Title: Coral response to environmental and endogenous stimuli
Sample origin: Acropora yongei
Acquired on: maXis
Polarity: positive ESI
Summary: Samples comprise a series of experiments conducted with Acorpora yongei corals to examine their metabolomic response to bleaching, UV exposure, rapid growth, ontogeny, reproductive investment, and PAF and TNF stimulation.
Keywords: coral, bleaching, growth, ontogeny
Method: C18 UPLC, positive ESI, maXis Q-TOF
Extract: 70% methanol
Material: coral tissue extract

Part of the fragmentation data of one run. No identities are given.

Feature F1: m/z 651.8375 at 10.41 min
m/z (Th)	int
226.952	100
242.936	16
243.943	17
244.978	15
264.930	15
310.934	18
355.927	14
587.446	14
649.364	16
649.442	15

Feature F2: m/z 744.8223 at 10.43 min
m/z (Th)	int
200.949	20
226.953	100
270.986	35
302.985	21
336.929	44
404.919	23
430.923	30
472.905	45
474.940	34
540.893	40

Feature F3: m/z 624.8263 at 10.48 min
m/z (Th)	int
168.119	20
175.960	21
200.954	61
211.131	20
216.924	32
218.922	30
226.953	100
286.952	20
289.176	20
623.301	31

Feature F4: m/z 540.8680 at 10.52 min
m/z (Th)	int
132.959	17
135.002	28
200.953	100
226.953	22
265.967	15
298.911	15
311.184	16
387.189	21
403.163	17
521.512	15

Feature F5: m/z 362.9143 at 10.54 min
m/z (Th)	int
158.965	100
159.096	24
186.118	17
207.101	16
226.957	27
230.059	18
232.061	19
240.050	16
347.166	14
348.150	16

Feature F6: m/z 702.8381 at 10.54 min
m/z (Th)	int
158.964	17
159.976	5
202.961	5
226.953	100
257.104	5
294.942	8
362.927	19
364.930	5
366.907	5
700.476	6

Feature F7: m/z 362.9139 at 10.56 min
m/z (Th)	int
90.975	23
91.983	21
148.112	23
158.963	100
158.991	24
161.159	20
226.961	23
232.062	36
265.154	23
361.151	24

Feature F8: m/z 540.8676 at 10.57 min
m/z (Th)	int
123.124	13
129.987	13
132.984	12
158.963	13
165.055	15
200.954	100
226.952	26
283.117	12
402.346	12
471.250	13

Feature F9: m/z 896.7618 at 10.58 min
m/z (Th)	int
158.958	25
226.955	100
294.941	28
379.914	19
430.919	26
488.876	20
566.896	44
624.856	34
692.839	20
760.829	24

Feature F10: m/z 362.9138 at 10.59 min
m/z (Th)	int
90.975	36
91.981	19
158.965	100
226.953	44
230.068	27
242.054	15
305.215	18
319.217	19
321.079	15
359.128	22

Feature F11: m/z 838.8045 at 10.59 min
m/z (Th)	int
158.966	15
226.952	87
294.935	20
352.893	12
362.928	100
430.912	95
432.927	14
498.905	34
566.882	20
836.507	15

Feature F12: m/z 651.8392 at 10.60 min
m/z (Th)	int
158.965	47
162.032	15
200.954	24
226.954	100
237.116	16
243.938	24
310.326	16
310.919	22
510.858	16
548.847	15

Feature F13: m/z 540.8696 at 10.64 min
m/z (Th)	int
117.094	16
129.990	39
200.953	100
226.949	17
331.855	15
336.927	37
338.930	17
384.860	14
434.894	14
535.869	15

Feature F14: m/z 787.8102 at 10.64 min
m/z (Th)	int
137.054	17
226.953	100
243.943	25
249.155	19
294.943	22
295.954	17
313.940	17
379.918	33
420.898	18
447.905	24

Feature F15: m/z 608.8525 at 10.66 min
m/z (Th)	int
125.137	12
132.984	12
200.954	100
216.930	14
226.955	29
249.113	14
271.973	12
336.929	22
419.281	12
430.926	15

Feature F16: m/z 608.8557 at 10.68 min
m/z (Th)	int
158.966	14
200.952	74
226.952	29
255.941	15
268.942	25
270.979	33
336.930	100
362.929	18
404.913	24
606.380	14

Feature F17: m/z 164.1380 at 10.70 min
m/z (Th)	int
107.069	14
119.064	9
120.080	30
122.093	15
134.012	9
134.098	69
135.105	100
136.110	23
148.113	34
149.122	27

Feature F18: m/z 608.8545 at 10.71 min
m/z (Th)	int
200.954	38
265.148	16
265.967	22
270.964	14
285.140	17
336.930	100
404.909	18
469.915	23
472.903	18
543.817	14

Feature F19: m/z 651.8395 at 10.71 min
m/z (Th)	int
158.966	22
174.947	17
175.041	14
175.955	13
226.954	100
242.928	13
243.944	28
283.268	15
336.930	18
530.850	14

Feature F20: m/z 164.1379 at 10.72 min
m/z (Th)	int
120.082	19
121.091	14
122.093	10
134.098	53
135.105	100
136.112	10
146.094	8
148.113	20
149.122	31
150.124	9

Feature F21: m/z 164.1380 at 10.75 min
m/z (Th)	int
94.075	9
106.068	11
107.073	9
120.080	24
121.090	14
134.098	94
135.105	100
136.109	22
148.113	61
149.119	46

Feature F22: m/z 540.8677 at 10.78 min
m/z (Th)	int
129.992	13
158.960	15
200.952	100
226.949	21
243.953	15
250.128	18
265.967	13
266.925	15
268.944	15
378.915	14

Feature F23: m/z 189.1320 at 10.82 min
m/z (Th)	int
130.062	23
134.098	93
136.086	15
148.118	19
149.122	100
150.126	29
159.095	17
160.110	35
173.105	18
174.120	16

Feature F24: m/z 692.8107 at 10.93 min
m/z (Th)	int
158.965	33
200.953	40
216.925	55
226.952	100
272.059	19
285.926	21
312.010	19
352.898	27
362.927	24
488.957	21

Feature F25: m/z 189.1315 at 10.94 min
m/z (Th)	int
100.962	17
118.964	19
120.080	21
134.098	95
135.099	27
136.107	17
148.112	17
149.121	100
150.121	16
159.093	16

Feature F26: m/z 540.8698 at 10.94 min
m/z (Th)	int
90.977	19
160.974	16
200.953	100
226.947	28
254.291	15
309.999	18
342.127	18
403.323	17
475.144	19
539.286	16

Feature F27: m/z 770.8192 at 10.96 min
m/z (Th)	int
153.061	8
158.962	17
226.952	100
294.935	14
295.938	10
296.990	8
362.925	39
363.929	13
430.912	36
498.903	8

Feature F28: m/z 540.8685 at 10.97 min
m/z (Th)	int
158.971	14
200.954	100
226.957	20
266.971	11
270.979	25
336.928	35
337.931	18
347.006	13
362.918	15
404.906	10

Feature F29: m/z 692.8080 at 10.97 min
m/z (Th)	int
158.962	48
200.957	36
216.925	53
226.951	100
352.940	22
353.052	22
353.905	26
354.896	27
421.884	22
570.851	23

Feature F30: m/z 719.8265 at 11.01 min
m/z (Th)	int
90.978	19
158.964	24
226.954	100
243.945	37
265.963	23
310.928	23
353.091	20
378.940	21
379.924	43
589.466	20

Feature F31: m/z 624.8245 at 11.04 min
m/z (Th)	int
128.955	16
158.965	26
200.953	29
216.921	34
226.955	100
294.938	23
299.928	16
329.231	14
354.891	15
369.894	15

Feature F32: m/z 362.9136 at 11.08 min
m/z (Th)	int
133.081	32
158.966	100
176.981	23
226.955	38
240.063	28
241.067	34
305.169	26
349.035	29
359.897	25
361.152	26

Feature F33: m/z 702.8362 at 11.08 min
m/z (Th)	int
226.954	100
227.955	5
265.965	6
294.944	13
362.929	21
430.923	5

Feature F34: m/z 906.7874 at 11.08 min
m/z (Th)	int
200.958	12
226.953	75
239.971	12
362.926	52
430.919	100
431.912	22
498.905	39
566.884	50
567.034	12
634.897	24

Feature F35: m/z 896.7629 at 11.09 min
m/z (Th)	int
226.954	100
362.926	25
401.951	22
420.895	34
475.181	21
488.882	25
489.922	27
534.369	23
556.852	23
561.097	24

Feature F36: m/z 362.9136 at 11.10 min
m/z (Th)	int
90.976	31
119.088	18
150.124	16
158.965	100
162.011	18
226.953	57
236.144	19
237.002	17
293.136	21
361.140	25

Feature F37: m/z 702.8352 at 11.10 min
m/z (Th)	int
158.966	24
226.953	100
227.958	6
294.943	8
353.118	5
362.929	22
378.181	5
430.910	6
487.743	5
498.914	5

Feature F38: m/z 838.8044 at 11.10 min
m/z (Th)	int
115.076	14
158.965	22
226.951	96
228.955	16
362.933	53
363.936	19
430.916	100
431.914	19
498.908	44
566.881	18

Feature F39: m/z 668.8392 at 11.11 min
m/z (Th)	int
167.014	13
226.952	100
268.959	18
430.910	35
430.920	21
431.937	14
498.910	18
568.891	14
624.823	13
635.901	14

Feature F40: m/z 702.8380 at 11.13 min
m/z (Th)	int
158.965	24
200.952	8
226.953	100
294.941	16
354.891	5
362.926	31
430.906	19
441.157	5
502.906	5
699.570	5

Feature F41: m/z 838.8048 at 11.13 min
m/z (Th)	int
158.966	15
226.952	100
294.938	18
362.926	75
413.360	11
430.911	77
498.902	34
566.893	18
635.869	12
672.783	10

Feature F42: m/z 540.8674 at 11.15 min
m/z (Th)	int
131.008	14
135.005	16
165.088	16
197.980	18
200.954	100
202.955	15
226.952	24
230.064	16
242.930	17
318.871	15

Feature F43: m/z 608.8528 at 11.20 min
m/z (Th)	int
135.005	23
158.968	22
174.948	18
200.953	100
201.961	18
226.951	26
265.961	17
315.231	18
336.926	41
576.392	22

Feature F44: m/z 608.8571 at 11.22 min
m/z (Th)	int
158.964	23
200.954	100
226.953	28
233.151	13
265.966	18
270.977	14
302.899	15
336.932	16
443.934	13
502.480	16

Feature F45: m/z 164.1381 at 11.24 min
m/z (Th)	int
91.054	6
106.061	6
119.070	11
120.082	25
121.089	10
134.098	54
135.105	100
136.110	20
148.116	31
149.120	24

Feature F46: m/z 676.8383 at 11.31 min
m/z (Th)	int
158.963	25
200.951	25
226.955	55
336.930	100
337.937	22
404.918	54
411.119	24
430.912	26
474.919	19
540.887	41

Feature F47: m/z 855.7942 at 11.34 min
m/z (Th)	int
226.950	100
333.950	21
336.924	19
362.929	30
378.926	22
443.931	17
446.898	17
447.908	28
472.895	21
598.858	26

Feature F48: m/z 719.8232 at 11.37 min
m/z (Th)	int
200.948	26
226.953	100
243.947	63
244.972	31
294.947	29
311.002	29
362.930	56
363.925	28
424.871	27
598.887	26

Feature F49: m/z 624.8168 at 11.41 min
m/z (Th)	int
148.931	17
158.964	32
200.955	21
216.923	67
226.953	100
227.965	18
286.905	17
341.111	17
352.895	22
416.880	19

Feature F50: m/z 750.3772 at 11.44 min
m/z (Th)	int
181.091	9
193.078	9
200.952	10
226.951	23
352.895	13
525.414	11
709.375	100
710.381	40
711.383	46
712.379	11

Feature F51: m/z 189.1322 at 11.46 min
m/z (Th)	int
130.078	13
133.076	13
134.097	100
148.115	23
149.120	31
150.129	13
160.116	19
174.091	13
174.120	16
175.127	15

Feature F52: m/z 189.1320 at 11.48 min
m/z (Th)	int
128.966	16
134.096	100
135.097	20
136.103	18
144.085	16
148.116	16
149.120	49
150.121	21
173.108	33
174.116	19

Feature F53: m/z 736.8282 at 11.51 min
m/z (Th)	int
158.966	42
226.950	100
270.976	29
294.935	36
309.130	16
336.916	17
362.921	31
404.913	19
430.912	26
431.988	16

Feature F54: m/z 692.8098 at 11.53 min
m/z (Th)	int
158.964	21
200.950	36
216.926	56
226.955	100
265.961	27
268.933	24
352.898	43
423.231	22
430.903	24
472.913	20

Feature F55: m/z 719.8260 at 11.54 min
m/z (Th)	int
195.114	18
226.953	100
243.942	54
310.928	27
336.928	56
362.929	34
393.282	18
404.925	22
430.927	24
472.895	23

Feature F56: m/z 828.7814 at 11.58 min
m/z (Th)	int
216.923	39
226.952	100
265.963	30
336.923	31
337.925	22
352.899	31
362.923	41
404.918	24
420.886	59
498.918	23

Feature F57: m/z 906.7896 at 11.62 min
m/z (Th)	int
158.965	35
216.075	16
226.954	71
294.944	19
362.929	75
430.912	100
498.905	55
566.892	50
634.874	23
771.865	18

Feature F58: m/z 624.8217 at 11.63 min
m/z (Th)	int
158.969	34
200.951	43
216.924	33
217.011	22
218.924	18
226.955	100
227.959	19
313.309	19
362.928	21
554.862	19

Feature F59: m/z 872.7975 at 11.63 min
m/z (Th)	int
158.968	18
226.954	100
379.932	18
383.026	21
430.923	33
469.942	20
734.833	23
735.869	21
760.303	18
837.646	21

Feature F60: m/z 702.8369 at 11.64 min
m/z (Th)	int
158.965	11
226.954	100
294.939	20
362.929	23
430.920	10

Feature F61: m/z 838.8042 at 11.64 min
m/z (Th)	int
158.968	16
226.955	100
294.944	13
362.930	89
430.915	74
432.921	15
447.951	11
498.899	25
566.889	14
634.896	12

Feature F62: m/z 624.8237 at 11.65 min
m/z (Th)	int
135.007	25
145.959	14
158.966	52
177.105	18
200.958	37
208.959	15
216.923	37
226.952	100
228.964	15
294.940	14

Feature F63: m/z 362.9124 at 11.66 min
m/z (Th)	int
90.977	18
151.130	18
158.964	100
226.957	50
227.049	24
230.060	35
232.061	19
240.059	16
295.108	15
307.216	17

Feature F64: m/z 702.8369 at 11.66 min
m/z (Th)	int
158.967	12
226.952	100
227.956	8
294.943	14
312.952	4
362.928	15
363.928	4
430.913	12

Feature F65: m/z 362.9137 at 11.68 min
m/z (Th)	int
158.965	100
161.087	9
177.985	14
226.955	63
232.055	19
240.062	22
242.058	11
249.188	17
361.169	15
361.362	9

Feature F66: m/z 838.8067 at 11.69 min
m/z (Th)	int
158.967	18
225.971	9
226.952	100
294.938	17
362.928	77
430.914	65
498.903	43
566.887	10
634.875	12
770.850	11

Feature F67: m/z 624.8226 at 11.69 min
m/z (Th)	int
200.957	32
216.924	33
226.954	100
294.942	25
352.890	59
354.896	35
420.884	25
421.896	24
540.886	29
608.884	30

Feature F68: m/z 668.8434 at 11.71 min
m/z (Th)	int
226.954	100
294.947	38
311.290	23
336.924	22
394.915	21
430.917	29
431.923	21
509.369	21
566.890	48
634.901	27

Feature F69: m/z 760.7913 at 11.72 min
m/z (Th)	int
216.922	21
218.918	15
226.953	100
284.918	18
352.900	36
362.919	13
366.999	21
420.891	19
422.882	18
430.909	27

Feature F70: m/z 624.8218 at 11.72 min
m/z (Th)	int
158.962	28
216.924	30
226.953	100
269.975	28
352.896	29
354.889	36
362.925	27
420.878	27
465.237	22
472.892	31

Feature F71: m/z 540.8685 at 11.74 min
m/z (Th)	int
200.952	100
201.958	11
202.996	10
226.952	33
268.962	12
268.995	12
270.981	35
315.903	12
336.928	34
409.232	12

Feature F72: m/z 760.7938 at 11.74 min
m/z (Th)	int
200.958	22
216.919	31
226.953	100
282.972	25
294.937	27
354.894	26
362.924	43
420.875	34
422.887	26
430.911	41

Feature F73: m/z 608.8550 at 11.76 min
m/z (Th)	int
129.992	7
132.984	7
135.000	12
200.953	100
226.952	15
296.295	7
311.936	7
336.921	16
363.286	10
379.924	7

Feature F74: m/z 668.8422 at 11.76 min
m/z (Th)	int
158.966	18
200.955	20
226.953	100
295.169	20
326.905	17
362.931	24
431.912	30
498.894	23
566.896	28
634.896	22

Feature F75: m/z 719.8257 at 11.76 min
m/z (Th)	int
158.965	37
200.952	33
226.952	100
242.923	27
243.943	34
265.968	33
309.995	25
310.929	26
362.928	25
379.915	25

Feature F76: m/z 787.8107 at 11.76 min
m/z (Th)	int
226.953	100
242.932	22
243.945	26
362.927	37
373.143	18
378.919	46
379.913	19
430.917	30
447.907	24
514.894	21

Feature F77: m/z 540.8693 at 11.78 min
m/z (Th)	int
158.966	14
200.888	12
200.954	100
226.951	14
270.941	14
330.840	15
465.241	14
526.210	14
538.368	22
539.019	20

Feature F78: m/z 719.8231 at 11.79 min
m/z (Th)	int
158.964	16
218.119	20
226.952	100
243.041	16
243.945	36
294.939	27
310.928	26
362.926	20
466.865	20
471.879	16

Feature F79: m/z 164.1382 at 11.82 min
m/z (Th)	int
106.068	7
120.082	19
120.101	7
121.088	26
134.098	96
135.105	100
136.107	21
147.099	7
148.112	22
149.120	29

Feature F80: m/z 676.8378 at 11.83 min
m/z (Th)	int
200.954	99
226.950	90
265.968	33
270.979	47
336.930	70
362.925	35
404.918	100
464.877	21
472.903	36
586.586	22

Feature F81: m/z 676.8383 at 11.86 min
m/z (Th)	int
164.072	20
200.953	25
226.954	61
336.928	79
401.942	29
404.917	100
421.319	23
430.922	25
472.902	38
473.901	22

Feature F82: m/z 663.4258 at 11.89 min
m/z (Th)	int
158.965	28
200.956	19
226.956	38
272.123	17
495.265	84
551.331	100
552.333	37
553.225	17
607.391	84
608.398	36

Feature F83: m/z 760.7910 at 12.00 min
m/z (Th)	int
158.961	38
200.951	38
226.954	100
284.917	17
352.898	45
362.932	19
420.874	26
430.912	31
569.556	18
687.144	20

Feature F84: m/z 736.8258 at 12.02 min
m/z (Th)	int
194.086	16
200.954	17
226.950	100
362.931	70
430.908	29
462.877	18
566.887	63
567.912	20
690.124	18
702.854	19

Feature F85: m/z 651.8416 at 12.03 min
m/z (Th)	int
158.967	29
200.953	21
226.952	100
227.954	18
242.921	17
243.940	21
252.871	16
294.945	24
311.025	18
336.948	17

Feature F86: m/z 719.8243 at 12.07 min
m/z (Th)	int
226.953	100
243.946	17
311.931	25
362.922	22
430.905	24
443.778	16
472.918	20
565.336	19
574.859	19
717.519	28

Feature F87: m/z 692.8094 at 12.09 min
m/z (Th)	int
158.964	29
185.115	15
216.923	51
226.952	100
294.927	13
352.898	31
406.953	12
420.894	12
422.871	12
540.896	17

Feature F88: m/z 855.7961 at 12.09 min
m/z (Th)	int
226.953	100
227.952	25
265.961	32
294.945	24
310.904	20
342.050	21
447.910	32
582.873	28
583.872	20
608.888	21

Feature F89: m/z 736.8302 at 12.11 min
m/z (Th)	int
158.964	20
226.953	100
362.925	22
369.912	16
392.848	14
394.882	17
430.912	24
498.896	16
566.887	26
651.877	16

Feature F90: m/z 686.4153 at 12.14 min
m/z (Th)	int
200.950	34
226.951	100
235.098	22
336.925	40
366.894	24
401.941	22
421.908	25
430.908	30
552.298	24
619.519	23

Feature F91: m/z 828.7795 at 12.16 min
m/z (Th)	int
158.968	23
216.919	24
226.949	100
352.893	26
420.886	60
422.901	25
430.909	17
430.936	19
472.897	22
611.926	18

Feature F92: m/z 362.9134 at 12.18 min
m/z (Th)	int
90.977	16
91.981	6
158.965	100
159.966	9
187.054	8
226.951	26
230.065	30
230.137	6
232.062	8
242.059	9

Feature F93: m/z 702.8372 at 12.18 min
m/z (Th)	int
158.966	12
226.954	100
227.958	6
294.941	16
362.931	34
430.913	17
431.925	5
513.442	4

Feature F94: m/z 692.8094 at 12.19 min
m/z (Th)	int
158.967	27
181.084	22
216.926	51
218.926	15
226.952	100
336.931	17
401.962	14
404.915	25
432.308	13
474.928	17

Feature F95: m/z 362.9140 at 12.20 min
m/z (Th)	int
90.984	14
148.116	16
158.964	100
160.966	13
163.069	15
226.957	31
230.063	16
231.088	15
232.054	17
240.054	12

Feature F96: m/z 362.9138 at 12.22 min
m/z (Th)	int
90.977	15
158.964	100
226.950	69
230.056	25
232.057	12
240.051	15
242.062	12
266.035	10
338.912	7
361.225	10

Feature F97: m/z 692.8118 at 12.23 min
m/z (Th)	int
158.961	34
200.953	30
216.920	69
226.953	100
336.921	31
352.895	39
353.101	23
354.885	23
362.932	26
420.884	26

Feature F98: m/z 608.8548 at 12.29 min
m/z (Th)	int
200.953	55
226.954	25
265.962	25
270.978	24
336.926	100
338.961	16
362.926	38
404.909	48
472.901	26
588.444	18

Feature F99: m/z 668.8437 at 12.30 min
m/z (Th)	int
158.964	24
226.952	100
227.955	23
362.920	29
430.915	54
472.919	16
498.912	22
565.812	16
566.895	26
665.517	16

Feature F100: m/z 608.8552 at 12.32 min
m/z (Th)	int
158.967	25
200.952	100
201.958	12
202.986	14
226.953	57
270.978	20
310.941	14
328.919	13
336.920	15
407.285	12
